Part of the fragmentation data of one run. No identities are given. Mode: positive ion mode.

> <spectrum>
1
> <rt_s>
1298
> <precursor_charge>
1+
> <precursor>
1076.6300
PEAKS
x=265.228 y=44;
x=266.159 y=25;
x=549.393 y=109;
x=550.317 y=193;
x=551.425 y=107;
x=610.225 y=29;
x=833.682 y=104;
x=834.454 y=439;
x=835.566 y=1000;
x=1041.850 y=33;
x=1058.601 y=41;
x=1059.637 y=134
END

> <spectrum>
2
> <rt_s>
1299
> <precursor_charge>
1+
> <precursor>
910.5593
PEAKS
x=282.954 y=100;
x=284.114 y=29;
x=321.209 y=90;
x=509.250 y=73;
x=561.358 y=29;
x=615.307 y=24;
x=628.545 y=63;
x=649.602 y=74;
x=650.516 y=494;
x=668.460 y=21;
x=707.324 y=47;
x=725.285 y=620;
x=763.379 y=182;
x=764.241 y=25;
x=780.573 y=57;
x=781.403 y=1000;
x=819.547 y=345;
x=837.441 y=701;
x=874.701 y=43;
x=875.560 y=239;
x=892.533 y=72;
x=893.555 y=64
END

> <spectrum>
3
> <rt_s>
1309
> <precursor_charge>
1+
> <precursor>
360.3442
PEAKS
x=122.039 y=203;
x=255.275 y=20;
x=270.332 y=106;
x=286.237 y=26;
x=298.314 y=83;
x=303.227 y=26;
x=304.251 y=1000;
x=305.170 y=40;
x=312.311 y=325;
x=314.301 y=27;
x=324.317 y=64;
x=325.233 y=23;
x=342.272 y=964;
x=343.209 y=161
END

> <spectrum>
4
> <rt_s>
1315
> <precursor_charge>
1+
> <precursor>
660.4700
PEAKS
x=133.085 y=69;
x=184.072 y=905;
x=220.175 y=64;
x=251.126 y=995;
x=252.129 y=967;
x=253.131 y=398;
x=307.188 y=680;
x=308.191 y=1000;
x=309.194 y=548;
x=351.203 y=119;
x=352.206 y=177;
x=364.254 y=151;
x=365.254 y=100;
x=399.177 y=98;
x=400.180 y=373;
x=401.182 y=326;
x=418.190 y=218;
x=419.194 y=221;
x=456.242 y=124;
x=457.246 y=187;
x=512.307 y=119;
x=513.307 y=233
END

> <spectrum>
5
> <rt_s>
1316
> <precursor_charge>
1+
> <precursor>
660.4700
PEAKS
x=183.982 y=26;
x=474.233 y=80;
x=475.205 y=104;
x=512.292 y=33;
x=513.282 y=78;
x=529.322 y=91;
x=530.307 y=506;
x=531.277 y=1000;
x=531.954 y=47;
x=537.200 y=62;
x=569.341 y=63;
x=586.229 y=107;
x=587.307 y=335;
x=625.433 y=62;
x=630.289 y=51;
x=642.257 y=60;
x=643.318 y=99
END

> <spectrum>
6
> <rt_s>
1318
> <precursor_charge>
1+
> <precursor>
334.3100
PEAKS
x=81.075 y=26;
x=123.041 y=44;
x=137.022 y=25;
x=141.061 y=70;
x=154.164 y=24;
x=166.165 y=30;
x=178.097 y=33;
x=180.113 y=115;
x=192.094 y=46;
x=194.117 y=107;
x=204.145 y=25;
x=208.104 y=478;
x=218.223 y=30;
x=232.158 y=41;
x=234.181 y=44;
x=236.152 y=44;
x=246.185 y=54;
x=248.178 y=54;
x=257.227 y=48;
x=260.182 y=48;
x=316.259 y=1000;
x=317.187 y=39
END

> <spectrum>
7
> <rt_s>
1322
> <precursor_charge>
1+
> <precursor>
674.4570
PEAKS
x=165.053 y=252;
x=184.072 y=987;
x=185.939 y=65;
x=221.115 y=268;
x=244.020 y=66;
x=251.126 y=908;
x=267.120 y=1000;
x=269.136 y=115;
x=307.188 y=669;
x=323.182 y=650;
x=347.129 y=59;
x=363.250 y=125;
x=415.172 y=642;
x=433.183 y=352;
x=443.282 y=59;
x=471.233 y=213;
x=527.296 y=214;
x=596.926 y=113;
x=598.931 y=72;
x=631.881 y=62;
x=635.908 y=71;
x=657.896 y=123
END

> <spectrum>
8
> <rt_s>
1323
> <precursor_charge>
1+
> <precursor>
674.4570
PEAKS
x=433.173 y=41;
x=489.204 y=349;
x=527.328 y=39;
x=543.960 y=28;
x=545.258 y=1000;
x=583.435 y=35;
x=600.706 y=25;
x=601.332 y=180;
x=639.376 y=27;
x=656.222 y=76;
x=657.309 y=111
END

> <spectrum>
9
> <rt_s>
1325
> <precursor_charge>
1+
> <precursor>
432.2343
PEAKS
x=98.983 y=189;
x=143.105 y=71;
x=171.136 y=263;
x=172.140 y=195;
x=233.149 y=186;
x=245.149 y=384;
x=246.152 y=81;
x=270.275 y=55;
x=279.190 y=157;
x=298.310 y=68;
x=303.227 y=96;
x=315.226 y=1000;
x=316.229 y=599;
x=329.242 y=226;
x=330.245 y=203;
x=349.265 y=126;
x=350.269 y=73;
x=361.232 y=413;
x=362.236 y=93;
x=385.302 y=153;
x=386.306 y=138;
x=414.078 y=74
END

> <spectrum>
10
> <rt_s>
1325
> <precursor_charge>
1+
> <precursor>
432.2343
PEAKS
x=147.007 y=118;
x=171.069 y=264;
x=172.069 y=146;
x=273.231 y=185;
x=315.207 y=333;
x=316.218 y=261;
x=317.331 y=176;
x=320.852 y=356;
x=322.868 y=251;
x=329.197 y=363;
x=330.208 y=339;
x=349.350 y=167;
x=350.359 y=128;
x=361.157 y=587;
x=362.222 y=243;
x=375.280 y=99;
x=376.340 y=321;
x=385.252 y=204;
x=386.332 y=159;
x=413.418 y=216;
x=414.258 y=673;
x=415.205 y=1000
END

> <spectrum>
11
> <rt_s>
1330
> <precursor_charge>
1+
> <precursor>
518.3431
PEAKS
x=235.105 y=59;
x=262.244 y=271;
x=280.311 y=59;
x=389.058 y=156;
x=429.351 y=85;
x=435.335 y=78;
x=443.410 y=84;
x=444.446 y=82;
x=445.253 y=410;
x=459.278 y=177;
x=461.341 y=265;
x=462.284 y=542;
x=463.239 y=86;
x=472.308 y=244;
x=482.437 y=113;
x=483.327 y=313;
x=488.478 y=72;
x=490.160 y=71;
x=499.458 y=174;
x=500.437 y=1000;
x=501.333 y=620;
x=507.166 y=71
END

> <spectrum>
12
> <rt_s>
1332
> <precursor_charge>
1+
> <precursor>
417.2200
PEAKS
x=119.076 y=26;
x=121.051 y=30;
x=129.026 y=397;
x=129.993 y=37;
x=233.140 y=20;
x=297.103 y=72;
x=305.030 y=34;
x=311.125 y=82;
x=323.129 y=42;
x=343.154 y=26;
x=347.131 y=78;
x=361.152 y=1000;
x=375.173 y=57;
x=389.220 y=832;
x=399.231 y=231
END

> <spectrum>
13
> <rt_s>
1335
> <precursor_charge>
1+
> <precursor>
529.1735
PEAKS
x=155.055 y=43;
x=329.170 y=27;
x=332.307 y=30;
x=339.957 y=74;
x=387.318 y=27;
x=388.250 y=28;
x=455.280 y=100;
x=456.339 y=29;
x=472.431 y=25;
x=473.284 y=383;
x=510.509 y=54;
x=511.994 y=1000;
x=512.756 y=26
END

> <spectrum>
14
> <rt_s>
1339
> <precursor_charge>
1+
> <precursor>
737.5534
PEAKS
x=184.026 y=81;
x=263.257 y=544;
x=397.146 y=81;
x=453.237 y=93;
x=471.265 y=126;
x=495.443 y=144;
x=506.281 y=92;
x=551.341 y=86;
x=552.553 y=268;
x=562.405 y=178;
x=639.559 y=362;
x=677.449 y=299;
x=678.430 y=131;
x=681.249 y=143;
x=692.537 y=129;
x=693.417 y=111;
x=701.449 y=182;
x=702.621 y=138;
x=707.409 y=264;
x=719.458 y=1000;
x=720.456 y=537;
x=728.686 y=105
END

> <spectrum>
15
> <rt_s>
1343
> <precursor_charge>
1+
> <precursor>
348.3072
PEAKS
x=119.845 y=140;
x=128.840 y=137;
x=179.944 y=143;
x=213.018 y=150;
x=243.035 y=167;
x=254.090 y=164;
x=288.990 y=144;
x=330.314 y=232;
x=346.288 y=173;
x=348.310 y=1000
END

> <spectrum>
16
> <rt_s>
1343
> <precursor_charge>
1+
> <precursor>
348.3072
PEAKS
x=133.055 y=182;
x=151.068 y=1000;
x=152.062 y=533;
x=212.173 y=49;
x=213.222 y=87;
x=236.109 y=50;
x=260.244 y=136;
x=274.276 y=51;
x=277.144 y=132;
x=278.164 y=508;
x=285.140 y=48;
x=286.359 y=246;
x=291.152 y=111;
x=292.179 y=211;
x=293.083 y=72;
x=302.209 y=71;
x=312.276 y=92;
x=313.221 y=124;
x=320.232 y=68;
x=321.143 y=94;
x=330.203 y=936;
x=331.260 y=545
END

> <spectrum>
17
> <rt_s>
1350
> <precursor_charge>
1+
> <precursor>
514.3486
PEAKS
x=270.326 y=70;
x=271.166 y=22;
x=288.294 y=31;
x=328.980 y=23;
x=385.181 y=76;
x=399.306 y=36;
x=441.229 y=1000;
x=442.030 y=25;
x=443.462 y=42;
x=458.237 y=26;
x=469.390 y=22;
x=495.704 y=33;
x=497.202 y=666
END

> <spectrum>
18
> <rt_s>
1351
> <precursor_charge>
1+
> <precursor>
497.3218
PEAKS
x=184.073 y=32;
x=270.243 y=24;
x=311.246 y=27;
x=342.336 y=24;
x=367.184 y=112;
x=381.192 y=84;
x=385.235 y=43;
x=395.214 y=46;
x=397.347 y=29;
x=423.255 y=29;
x=441.199 y=1000;
x=442.232 y=96;
x=451.285 y=104;
x=459.350 y=36;
x=461.183 y=87;
x=469.341 y=33;
x=479.286 y=516;
x=480.320 y=139
END

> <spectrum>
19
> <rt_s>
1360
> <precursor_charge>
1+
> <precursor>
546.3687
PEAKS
x=177.001 y=79;
x=210.117 y=21;
x=249.036 y=165;
x=403.129 y=32;
x=487.305 y=52;
x=490.260 y=35;
x=510.541 y=50;
x=511.474 y=59;
x=527.443 y=24;
x=528.449 y=257;
x=529.369 y=1000
END

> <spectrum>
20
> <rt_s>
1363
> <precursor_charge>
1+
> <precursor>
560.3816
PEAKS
x=234.952 y=56;
x=243.202 y=67;
x=288.346 y=71;
x=299.112 y=46;
x=300.224 y=74;
x=342.174 y=44;
x=343.246 y=182;
x=397.292 y=61;
x=417.182 y=143;
x=419.331 y=96;
x=445.305 y=55;
x=446.439 y=65;
x=469.232 y=39;
x=486.460 y=48;
x=490.424 y=180;
x=501.369 y=59;
x=504.334 y=207;
x=516.418 y=41;
x=524.403 y=55;
x=525.329 y=125;
x=542.377 y=456;
x=543.350 y=1000
END

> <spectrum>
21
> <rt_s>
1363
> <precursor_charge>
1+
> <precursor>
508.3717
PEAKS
x=104.042 y=109;
x=124.963 y=54;
x=180.980 y=220;
x=184.005 y=98;
x=240.057 y=458;
x=254.193 y=1000;
x=255.131 y=43;
x=270.270 y=77;
x=272.269 y=48;
x=288.259 y=147;
x=326.200 y=57;
x=367.259 y=547;
x=421.329 y=105;
x=449.275 y=63;
x=451.288 y=120;
x=452.273 y=551;
x=453.207 y=98;
x=478.265 y=44;
x=480.393 y=324;
x=489.402 y=59;
x=490.345 y=590;
x=491.306 y=143
END

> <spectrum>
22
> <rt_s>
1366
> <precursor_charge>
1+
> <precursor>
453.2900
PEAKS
x=210.184 y=22;
x=283.122 y=47;
x=315.227 y=124;
x=316.229 y=38;
x=327.076 y=28;
x=345.237 y=65;
x=346.240 y=26;
x=351.202 y=42;
x=352.206 y=129;
x=353.200 y=354;
x=369.122 y=83;
x=381.213 y=22;
x=382.217 y=96;
x=383.210 y=219;
x=397.303 y=45;
x=411.168 y=27;
x=415.314 y=658;
x=416.317 y=281;
x=417.320 y=78;
x=423.278 y=43;
x=435.277 y=24;
x=453.288 y=1000
END

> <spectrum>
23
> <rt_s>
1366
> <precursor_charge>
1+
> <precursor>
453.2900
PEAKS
x=341.255 y=20;
x=351.124 y=48;
x=352.181 y=127;
x=353.181 y=289;
x=354.239 y=27;
x=379.161 y=36;
x=381.217 y=50;
x=382.191 y=219;
x=383.212 y=532;
x=384.194 y=60;
x=396.256 y=22;
x=397.231 y=165;
x=407.268 y=20;
x=411.145 y=203;
x=415.294 y=1000;
x=416.304 y=454;
x=417.320 y=174;
x=422.249 y=21;
x=423.271 y=106;
x=434.295 y=100;
x=435.298 y=384;
x=436.311 y=94
END

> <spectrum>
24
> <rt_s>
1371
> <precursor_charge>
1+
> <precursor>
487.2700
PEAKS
x=315.227 y=28;
x=351.203 y=200;
x=381.214 y=132;
x=387.179 y=22;
x=415.315 y=152;
x=451.291 y=1000
END

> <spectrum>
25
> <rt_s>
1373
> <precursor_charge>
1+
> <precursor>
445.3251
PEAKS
x=288.256 y=50;
x=333.101 y=22;
x=345.222 y=1000;
x=346.222 y=35;
x=389.211 y=236;
x=415.296 y=119;
x=427.294 y=226;
x=428.382 y=22;
x=429.094 y=56;
x=445.326 y=510
END

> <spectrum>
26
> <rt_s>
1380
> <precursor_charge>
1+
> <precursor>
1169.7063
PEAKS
x=302.314 y=85;
x=454.244 y=50;
x=518.517 y=180;
x=536.550 y=163;
x=554.562 y=99;
x=698.709 y=316;
x=716.679 y=178;
x=725.489 y=46;
x=752.935 y=37;
x=767.382 y=36;
x=834.763 y=41;
x=852.538 y=35;
x=857.605 y=66;
x=860.692 y=120;
x=878.701 y=49;
x=998.853 y=49;
x=1076.237 y=46;
x=1082.700 y=101;
x=1087.619 y=49;
x=1134.021 y=70;
x=1151.720 y=1000;
x=1153.137 y=64
END

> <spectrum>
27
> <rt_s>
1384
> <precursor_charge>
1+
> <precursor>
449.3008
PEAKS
x=133.055 y=154;
x=177.136 y=84;
x=239.122 y=429;
x=299.274 y=151;
x=343.334 y=158;
x=351.308 y=52;
x=367.268 y=95;
x=375.128 y=50;
x=379.182 y=175;
x=391.324 y=45;
x=392.281 y=150;
x=393.211 y=1000;
x=394.333 y=57;
x=405.352 y=58;
x=407.343 y=60;
x=413.339 y=539;
x=414.268 y=58;
x=419.270 y=195;
x=421.397 y=123;
x=431.335 y=436;
x=432.292 y=127;
x=449.307 y=982
END

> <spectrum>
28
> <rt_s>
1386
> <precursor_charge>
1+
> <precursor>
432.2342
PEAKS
x=143.076 y=63;
x=171.107 y=187;
x=172.079 y=160;
x=281.215 y=34;
x=317.180 y=57;
x=320.860 y=108;
x=321.959 y=30;
x=322.884 y=96;
x=341.043 y=35;
x=341.999 y=187;
x=342.976 y=364;
x=343.996 y=1000;
x=345.021 y=57;
x=361.189 y=82;
x=362.077 y=68;
x=375.223 y=56;
x=376.296 y=135;
x=385.377 y=44;
x=386.274 y=68;
x=413.387 y=49;
x=414.260 y=262;
x=415.231 y=308
END

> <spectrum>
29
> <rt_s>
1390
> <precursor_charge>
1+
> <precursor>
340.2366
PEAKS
x=164.114 y=83;
x=177.088 y=149;
x=265.232 y=27;
x=283.182 y=50;
x=284.175 y=1000;
x=322.236 y=25;
x=325.140 y=60
END

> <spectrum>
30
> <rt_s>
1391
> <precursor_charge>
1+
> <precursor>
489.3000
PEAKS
x=109.101 y=28;
x=149.044 y=72;
x=167.054 y=31;
x=298.307 y=22;
x=321.121 y=24;
x=332.314 y=21;
x=351.200 y=45;
x=353.200 y=70;
x=359.140 y=26;
x=377.184 y=103;
x=381.212 y=30;
x=383.211 y=36;
x=400.981 y=281;
x=405.241 y=22;
x=415.229 y=39;
x=415.314 y=240;
x=418.992 y=188;
x=433.245 y=193;
x=446.270 y=50;
x=451.291 y=887;
x=453.288 y=1000;
x=489.296 y=79
END

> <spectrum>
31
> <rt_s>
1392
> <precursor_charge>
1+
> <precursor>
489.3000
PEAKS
x=201.132 y=22;
x=341.260 y=24;
x=377.165 y=35;
x=400.967 y=407;
x=401.975 y=72;
x=415.253 y=220;
x=418.973 y=47;
x=429.166 y=45;
x=432.501 y=28;
x=433.257 y=719;
x=434.090 y=28;
x=443.327 y=96;
x=445.357 y=27;
x=446.366 y=72;
x=451.281 y=954;
x=453.292 y=1000;
x=461.384 y=33;
x=470.513 y=25;
x=471.347 y=356;
x=472.345 y=59;
x=480.124 y=26;
x=480.823 y=29
END

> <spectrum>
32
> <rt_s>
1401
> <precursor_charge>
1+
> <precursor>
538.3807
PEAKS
x=184.005 y=201;
x=279.132 y=57;
x=465.238 y=104;
x=519.764 y=64;
x=520.402 y=1000;
x=521.361 y=115
END

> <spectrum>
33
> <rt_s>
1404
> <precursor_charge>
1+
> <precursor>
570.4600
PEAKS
x=139.011 y=52;
x=149.068 y=70;
x=167.092 y=62;
x=195.068 y=571;
x=196.094 y=607;
x=197.065 y=219;
x=243.094 y=234;
x=281.135 y=633;
x=282.144 y=1000;
x=283.160 y=948;
x=284.147 y=46;
x=297.226 y=46;
x=311.260 y=74;
x=358.214 y=198;
x=359.197 y=547;
x=360.210 y=648;
x=514.400 y=218;
x=522.534 y=104;
x=526.561 y=103;
x=535.423 y=52;
x=552.433 y=365;
x=553.436 y=300
END

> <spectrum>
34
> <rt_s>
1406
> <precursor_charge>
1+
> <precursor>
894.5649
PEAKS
x=527.264 y=32;
x=543.281 y=51;
x=597.222 y=65;
x=599.402 y=21;
x=635.240 y=23;
x=653.266 y=402;
x=691.345 y=110;
x=709.277 y=1000;
x=709.927 y=29;
x=747.395 y=245;
x=764.778 y=116;
x=765.407 y=779;
x=766.102 y=29;
x=803.433 y=85;
x=821.342 y=69;
x=859.514 y=60
END

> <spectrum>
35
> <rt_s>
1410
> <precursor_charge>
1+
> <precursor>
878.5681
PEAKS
x=527.297 y=107;
x=583.396 y=38;
x=637.257 y=94;
x=675.346 y=81;
x=693.315 y=426;
x=731.430 y=325;
x=749.358 y=1000;
x=750.163 y=34;
x=787.471 y=107;
x=805.383 y=144;
x=843.565 y=91;
x=860.587 y=37;
x=861.553 y=32
END

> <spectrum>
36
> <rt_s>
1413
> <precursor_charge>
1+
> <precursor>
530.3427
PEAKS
x=332.287 y=23;
x=333.296 y=36;
x=389.260 y=117;
x=401.130 y=707;
x=456.287 y=129;
x=457.230 y=1000;
x=471.299 y=22;
x=474.286 y=58;
x=511.420 y=49;
x=512.507 y=197;
x=513.309 y=694
END

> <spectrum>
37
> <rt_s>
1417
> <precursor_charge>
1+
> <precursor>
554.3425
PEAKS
x=211.041 y=62;
x=267.124 y=30;
x=270.229 y=48;
x=295.145 y=130;
x=304.282 y=35;
x=326.192 y=29;
x=344.162 y=250;
x=372.214 y=33;
x=413.314 y=39;
x=498.301 y=64;
x=536.351 y=143;
x=537.330 y=1000
END

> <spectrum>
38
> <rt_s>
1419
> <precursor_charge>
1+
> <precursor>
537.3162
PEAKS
x=173.057 y=34;
x=191.031 y=236;
x=209.066 y=107;
x=269.064 y=1000;
x=270.186 y=133;
x=277.121 y=80;
x=279.084 y=58;
x=281.118 y=34;
x=282.078 y=55;
x=288.329 y=25;
x=289.160 y=144;
x=341.142 y=31;
x=439.222 y=147;
x=455.306 y=28;
x=481.371 y=64;
x=501.376 y=72;
x=504.152 y=88;
x=519.538 y=415;
x=520.257 y=417;
x=520.993 y=64;
x=522.035 y=33;
x=528.169 y=26
END

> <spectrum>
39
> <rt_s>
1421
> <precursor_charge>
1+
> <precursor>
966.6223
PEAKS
x=599.401 y=22;
x=819.468 y=331;
x=837.491 y=1000;
x=875.553 y=464;
x=893.532 y=903;
x=931.613 y=241;
x=948.656 y=20;
x=949.595 y=101
END

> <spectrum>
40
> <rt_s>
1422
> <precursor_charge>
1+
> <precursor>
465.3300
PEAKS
x=102.090 y=18;
x=177.049 y=17;
x=177.089 y=59;
x=203.105 y=97;
x=233.152 y=36;
x=249.213 y=20;
x=257.039 y=19;
x=259.167 y=183;
x=293.795 y=18;
x=333.785 y=17;
x=337.963 y=17;
x=353.208 y=168;
x=356.841 y=17;
x=409.270 y=801;
x=452.884 y=17;
x=465.332 y=1000
END

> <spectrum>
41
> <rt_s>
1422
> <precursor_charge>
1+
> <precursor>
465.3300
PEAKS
x=177.073 y=46;
x=178.071 y=21;
x=259.119 y=115;
x=312.328 y=55;
x=409.257 y=1000;
x=410.177 y=65;
x=429.306 y=28;
x=447.263 y=86;
x=448.311 y=287
END

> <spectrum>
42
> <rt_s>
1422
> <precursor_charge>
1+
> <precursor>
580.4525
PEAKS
x=221.061 y=59;
x=237.104 y=78;
x=256.211 y=20;
x=265.093 y=1000;
x=270.235 y=46;
x=286.295 y=22;
x=304.236 y=57;
x=321.155 y=364;
x=342.157 y=30;
x=398.250 y=78;
x=506.377 y=49;
x=524.468 y=144;
x=525.228 y=96;
x=562.421 y=56
END

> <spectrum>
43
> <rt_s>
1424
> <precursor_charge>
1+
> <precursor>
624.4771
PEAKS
x=140.945 y=32;
x=237.035 y=90;
x=281.077 y=261;
x=282.058 y=23;
x=293.113 y=52;
x=314.261 y=24;
x=332.283 y=36;
x=337.146 y=1000;
x=338.145 y=105;
x=339.231 y=31;
x=340.187 y=32;
x=414.208 y=293;
x=415.182 y=32;
x=568.362 y=35;
x=606.444 y=64;
x=607.397 y=24;
x=624.475 y=369
END

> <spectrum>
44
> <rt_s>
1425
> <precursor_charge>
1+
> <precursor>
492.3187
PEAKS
x=320.304 y=32;
x=338.320 y=302;
x=418.296 y=21;
x=435.247 y=27;
x=436.245 y=156;
x=449.287 y=30;
x=456.207 y=34;
x=473.727 y=28;
x=474.349 y=1000;
x=475.320 y=344
END

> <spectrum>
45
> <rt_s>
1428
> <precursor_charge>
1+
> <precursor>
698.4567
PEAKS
x=284.219 y=32;
x=518.483 y=134;
x=536.478 y=61;
x=564.442 y=23;
x=569.305 y=64;
x=600.530 y=56;
x=607.333 y=128;
x=625.355 y=1000;
x=662.539 y=23;
x=663.458 y=102;
x=680.566 y=163;
x=681.440 y=519
END

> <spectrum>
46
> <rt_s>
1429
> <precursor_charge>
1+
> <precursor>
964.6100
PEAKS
x=259.191 y=114;
x=653.562 y=81;
x=671.491 y=71;
x=705.387 y=31;
x=723.259 y=194;
x=779.462 y=54;
x=817.518 y=56;
x=829.676 y=22;
x=835.515 y=65;
x=872.728 y=29;
x=873.628 y=140;
x=879.524 y=21;
x=882.620 y=21;
x=890.819 y=32;
x=891.648 y=123;
x=905.556 y=35;
x=908.647 y=65;
x=920.627 y=35;
x=922.857 y=45;
x=929.572 y=764;
x=946.675 y=259;
x=947.640 y=1000
END

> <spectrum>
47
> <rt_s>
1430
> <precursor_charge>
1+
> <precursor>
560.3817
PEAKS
x=177.079 y=101;
x=284.264 y=55;
x=316.366 y=56;
x=364.237 y=56;
x=393.165 y=37;
x=417.230 y=112;
x=419.382 y=146;
x=445.289 y=35;
x=471.255 y=46;
x=473.353 y=37;
x=486.405 y=61;
x=487.324 y=73;
x=490.542 y=59;
x=491.301 y=77;
x=501.336 y=36;
x=504.339 y=223;
x=514.493 y=59;
x=524.433 y=79;
x=525.357 y=127;
x=532.401 y=35;
x=542.353 y=550;
x=543.360 y=1000
END

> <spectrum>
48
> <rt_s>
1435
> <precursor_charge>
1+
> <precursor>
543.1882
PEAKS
x=169.070 y=72;
x=215.017 y=121;
x=221.119 y=45;
x=270.315 y=70;
x=283.174 y=288;
x=284.280 y=60;
x=288.276 y=77;
x=311.252 y=87;
x=339.980 y=66;
x=469.254 y=46;
x=481.365 y=54;
x=482.298 y=155;
x=486.183 y=188;
x=487.277 y=424;
x=496.311 y=70;
x=497.376 y=43;
x=507.410 y=93;
x=508.335 y=120;
x=524.493 y=177;
x=525.456 y=542;
x=526.185 y=1000;
x=534.616 y=105
END

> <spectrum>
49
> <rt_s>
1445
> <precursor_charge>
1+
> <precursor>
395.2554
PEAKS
x=109.139 y=106;
x=111.145 y=63;
x=123.133 y=64;
x=137.164 y=64;
x=151.083 y=112;
x=165.171 y=71;
x=177.131 y=132;
x=191.212 y=62;
x=193.144 y=95;
x=207.125 y=46;
x=219.195 y=83;
x=233.192 y=47;
x=283.227 y=86;
x=325.331 y=57;
x=339.215 y=901;
x=349.300 y=68;
x=351.343 y=66;
x=353.302 y=56;
x=359.395 y=160;
x=367.313 y=127;
x=377.292 y=1000;
x=378.378 y=58
END

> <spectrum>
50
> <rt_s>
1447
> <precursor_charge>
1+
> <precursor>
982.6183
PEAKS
x=615.355 y=26;
x=631.398 y=30;
x=639.482 y=24;
x=671.553 y=41;
x=689.466 y=26;
x=723.410 y=28;
x=741.353 y=30;
x=751.561 y=26;
x=779.489 y=48;
x=797.389 y=73;
x=819.414 y=34;
x=835.460 y=380;
x=853.435 y=1000;
x=854.152 y=45;
x=891.561 y=333;
x=909.477 y=592;
x=919.612 y=29;
x=922.791 y=48;
x=947.640 y=99;
x=964.622 y=59;
x=965.725 y=82;
x=982.621 y=64
END

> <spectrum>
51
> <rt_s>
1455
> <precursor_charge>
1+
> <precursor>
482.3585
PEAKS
x=259.135 y=75;
x=409.263 y=118;
x=426.266 y=54;
x=464.454 y=204;
x=465.337 y=1000
END

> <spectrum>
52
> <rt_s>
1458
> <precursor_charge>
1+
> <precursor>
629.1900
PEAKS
x=171.093 y=126;
x=203.145 y=49;
x=222.999 y=47;
x=269.204 y=64;
x=270.225 y=73;
x=271.185 y=58;
x=341.296 y=1000;
x=342.294 y=986;
x=343.263 y=164;
x=344.237 y=40;
x=345.273 y=130;
x=371.145 y=73;
x=372.090 y=122;
x=395.245 y=44;
x=446.136 y=47;
x=555.510 y=54;
x=573.354 y=105;
x=593.411 y=47;
x=594.221 y=74;
x=610.547 y=154;
x=611.486 y=448;
x=612.471 y=118
END

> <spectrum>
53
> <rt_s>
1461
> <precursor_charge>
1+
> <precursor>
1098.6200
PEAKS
x=265.125 y=30;
x=289.099 y=144;
x=493.252 y=29;
x=549.297 y=355;
x=573.304 y=88;
x=609.307 y=28;
x=741.408 y=39;
x=759.410 y=22;
x=777.511 y=35;
x=793.383 y=105;
x=833.454 y=1000;
x=834.164 y=29;
x=857.438 y=395;
x=909.456 y=106;
x=965.567 y=44;
x=983.528 y=96;
x=1025.434 y=21;
x=1081.632 y=111
END

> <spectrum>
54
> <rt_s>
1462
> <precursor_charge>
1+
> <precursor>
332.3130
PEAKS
x=86.086 y=33;
x=118.074 y=46;
x=122.013 y=1000;
x=191.101 y=32;
x=248.149 y=25;
x=262.215 y=28;
x=270.243 y=49;
x=275.132 y=43;
x=276.199 y=53;
x=284.259 y=732;
x=288.360 y=31;
x=296.291 y=54;
x=297.187 y=39;
x=313.342 y=36;
x=314.236 y=691;
x=315.202 y=69
END

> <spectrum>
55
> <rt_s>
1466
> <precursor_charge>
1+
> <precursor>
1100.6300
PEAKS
x=289.094 y=103;
x=290.181 y=100;
x=549.336 y=135;
x=550.293 y=255;
x=551.303 y=156;
x=573.413 y=68;
x=574.360 y=67;
x=575.359 y=43;
x=743.464 y=52;
x=794.592 y=42;
x=795.562 y=66;
x=833.494 y=140;
x=834.558 y=449;
x=835.484 y=1000;
x=858.474 y=242;
x=859.523 y=334;
x=910.449 y=42;
x=911.605 y=93;
x=967.559 y=69;
x=985.549 y=118;
x=1082.865 y=61;
x=1083.608 y=115
END

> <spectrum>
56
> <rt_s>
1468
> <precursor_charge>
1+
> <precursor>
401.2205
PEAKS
x=289.127 y=21;
x=345.133 y=1000;
x=345.740 y=46;
x=383.306 y=67
END

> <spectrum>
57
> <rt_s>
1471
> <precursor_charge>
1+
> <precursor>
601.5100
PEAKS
x=203.116 y=32;
x=204.130 y=34;
x=269.189 y=49;
x=270.181 y=75;
x=271.185 y=40;
x=313.253 y=572;
x=314.246 y=1000;
x=315.238 y=556;
x=344.223 y=26;
x=345.250 y=23;
x=368.337 y=22;
x=545.325 y=35;
x=583.354 y=39
END

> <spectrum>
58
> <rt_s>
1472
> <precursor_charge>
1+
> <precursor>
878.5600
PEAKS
x=183.964 y=200;
x=286.939 y=148;
x=510.447 y=308;
x=594.411 y=354;
x=599.615 y=139;
x=618.553 y=96;
x=621.436 y=141;
x=640.464 y=149;
x=693.506 y=196;
x=712.443 y=180;
x=731.521 y=113;
x=737.497 y=82;
x=748.538 y=78;
x=749.456 y=252;
x=822.518 y=184;
x=834.594 y=87;
x=842.620 y=199;
x=843.580 y=151;
x=860.557 y=1000;
x=861.513 y=395;
x=862.953 y=128;
x=868.147 y=83
END

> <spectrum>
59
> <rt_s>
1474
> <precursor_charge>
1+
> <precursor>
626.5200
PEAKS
x=145.034 y=25;
x=157.050 y=26;
x=159.069 y=25;
x=171.065 y=33;
x=173.081 y=25;
x=185.071 y=26;
x=199.090 y=32;
x=201.105 y=34;
x=203.133 y=44;
x=213.113 y=31;
x=239.178 y=40;
x=269.181 y=74;
x=270.187 y=34;
x=313.245 y=76;
x=314.234 y=27;
x=337.188 y=54;
x=338.209 y=63;
x=339.272 y=1000;
x=340.258 y=507;
x=369.222 y=73;
x=370.246 y=27;
x=626.518 y=112
END

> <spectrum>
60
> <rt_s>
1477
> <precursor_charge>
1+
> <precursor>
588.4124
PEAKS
x=132.086 y=1000;
x=304.241 y=40;
x=392.351 y=96;
x=532.399 y=100;
x=542.372 y=20;
x=544.481 y=27;
x=546.105 y=34;
x=550.567 y=25;
x=553.311 y=75;
x=570.394 y=207;
x=571.427 y=383;
x=579.588 y=36
END

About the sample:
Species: Homo sapiens
Mass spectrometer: LTQ Orbitrap Velos
Preparation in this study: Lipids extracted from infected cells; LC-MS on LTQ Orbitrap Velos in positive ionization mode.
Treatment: mock infection
Material: cells
Time: 12 h post-infection
Dose: MOI 5
Strain: 2B4
Method: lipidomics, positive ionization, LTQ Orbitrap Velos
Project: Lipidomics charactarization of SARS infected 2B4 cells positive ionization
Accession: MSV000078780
